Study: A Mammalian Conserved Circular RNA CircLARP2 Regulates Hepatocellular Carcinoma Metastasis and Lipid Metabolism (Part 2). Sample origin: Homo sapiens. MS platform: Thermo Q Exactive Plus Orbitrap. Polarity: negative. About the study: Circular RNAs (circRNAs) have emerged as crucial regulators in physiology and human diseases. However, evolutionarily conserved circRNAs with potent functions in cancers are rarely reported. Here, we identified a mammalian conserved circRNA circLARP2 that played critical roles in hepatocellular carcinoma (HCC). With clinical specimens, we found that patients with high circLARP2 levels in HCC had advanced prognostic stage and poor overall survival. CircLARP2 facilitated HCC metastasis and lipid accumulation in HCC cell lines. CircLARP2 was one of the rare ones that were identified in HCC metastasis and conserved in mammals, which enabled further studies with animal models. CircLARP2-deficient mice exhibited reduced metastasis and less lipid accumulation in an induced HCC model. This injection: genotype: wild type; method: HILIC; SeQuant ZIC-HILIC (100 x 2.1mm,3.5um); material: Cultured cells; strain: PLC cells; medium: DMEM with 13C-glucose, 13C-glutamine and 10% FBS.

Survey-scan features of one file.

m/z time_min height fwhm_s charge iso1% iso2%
821.840 0.59 6.1e5 1 1 47 -
787.846 0.59 5.9e5 2 1 40 -
855.833 0.59 5.5e5 2 - - -
829.827 0.59 5.4e5 1 1 62 -
753.852 0.59 5.3e5 2 - - -
957.815 0.59 5.1e5 2 - - -
783.834 0.59 4.2e5 2 - - -
122.985 0.59 3.6e5 3 - - -
871.808 0.59 3.5e5 2 - - -
905.802 0.59 2.6e5 2 - - -
965.801 0.59 2.6e5 2 - - -
225.061 0.59 9.4e5 1 - - -
458.868 0.59 8.7e5 1 - - -
226.013 0.59 8.7e5 1 - - -
219.050 0.59 8.3e5 1 - - -
179.056 0.59 6.4e5 1 - - -
172.021 0.59 2.5e5 2 - - -
158.025 0.59 1.9e5 1 - - -
118.051 0.60 1.1e6 1 - - -
188.021 0.60 9.2e5 1 - - -
176.009 0.60 8.5e5 1 - - -
126.881 0.60 7.9e5 1 - - -
404.880 0.60 1.0e6 1 - - -
564.585 0.60 9.4e5 1 - - -
286.955 0.60 8.6e5 1 - - -
138.860 0.60 8.4e5 3 - - -
382.721 0.60 7.4e5 1 - - -
576.565 0.60 7.2e5 1 - - -
171.038 0.60 7.1e5 2 - - -
464.835 0.60 7.1e5 1 - - -
132.068 0.60 6.7e5 3 - - -
274.792 0.60 6.6e5 1 - - -
408.873 0.60 6.5e5 1 - - -
466.832 0.60 5.9e5 1 - - -
287.958 0.60 5.9e5 1 - - -
369.078 0.60 5.6e5 1 - - -
283.945 0.60 5.3e5 1 - - -
522.794 0.60 4.8e5 1 - - -
350.914 0.60 4.4e5 1 - - -
210.034 0.60 4.2e5 2 - - -
295.082 0.60 3.9e5 2 - - -
524.791 0.60 3.8e5 1 - - -
145.062 0.60 3.4e5 3 - - -
265.996 0.60 3.2e5 1 - - -
331.901 0.60 2.7e5 1 - - -
414.069 0.60 2.6e5 1 - - -
474.025 0.60 2.5e5 1 - - -
415.890 0.60 2.4e5 1 - - -
191.995 0.60 2.3e5 2 - - -
213.977 0.60 2.2e5 1 - - -
267.993 0.60 2.0e5 1 - - -
347.914 0.60 1.8e5 1 - - -
393.908 0.61 1.1e6 1 - - -
194.002 0.61 1.1e6 2 - - -
286.772 0.61 1.1e6 1 - - -
128.035 0.61 1.0e6 5 - - -
215.984 0.61 9.9e5 2 - - -
220.032 0.61 9.8e5 3 - - -
204.004 0.61 9.8e5 2 - - -
391.911 0.61 9.5e5 1 - - -
132.049 0.61 8.5e5 2 - - -
282.778 0.61 7.7e5 1 - - -
227.993 0.61 7.4e5 1 - - -
388.712 0.61 7.3e5 1 - - -
451.867 0.61 7.0e5 1 - - -
206.011 0.61 6.8e5 2 - - -
170.833 0.61 6.8e5 2 - - -
217.058 0.61 6.4e5 3 - - -
221.060 0.61 6.2e5 3 - - -
172.041 0.61 6.2e5 2 - - -
251.063 0.61 6.0e5 3 - - -
288.952 0.61 5.9e5 1 - - -
273.943 0.61 5.7e5 1 - - -
246.977 0.61 5.4e5 1 - - -
231.997 0.61 5.1e5 1 - - -
395.905 0.61 5.0e5 1 - - -
292.956 0.61 4.7e5 1 - - -
275.940 0.61 4.6e5 1 - - -
304.936 0.61 4.5e5 1 - - -
168.836 0.61 4.4e5 1 - - -
325.114 0.61 4.4e5 2 - - -
154.062 0.61 4.3e5 2 - - -
183.963 0.61 4.0e5 1 - - -
474.061 0.61 3.9e5 2 - - -
347.096 0.61 3.9e5 2 - - -
285.942 0.61 3.9e5 1 - - -
130.062 0.61 3.7e5 3 - - -
210.015 0.61 3.5e5 2 - - -
229.990 0.61 3.2e5 1 - - -
206.001 0.61 3.1e5 2 - - -
217.048 0.61 3.0e5 2 - - -
285.951 0.61 3.0e5 1 - - -
379.082 0.61 2.9e5 3 - - -
129.039 0.61 2.8e5 2 - - -
205.008 0.61 2.7e5 2 - - -
170.034 0.61 2.7e5 2 - - -
314.094 0.61 2.6e5 2 - - -
272.007 0.61 2.4e5 1 - - -
364.891 0.61 2.3e5 2 - - -
394.027 0.61 2.2e5 2 - - -
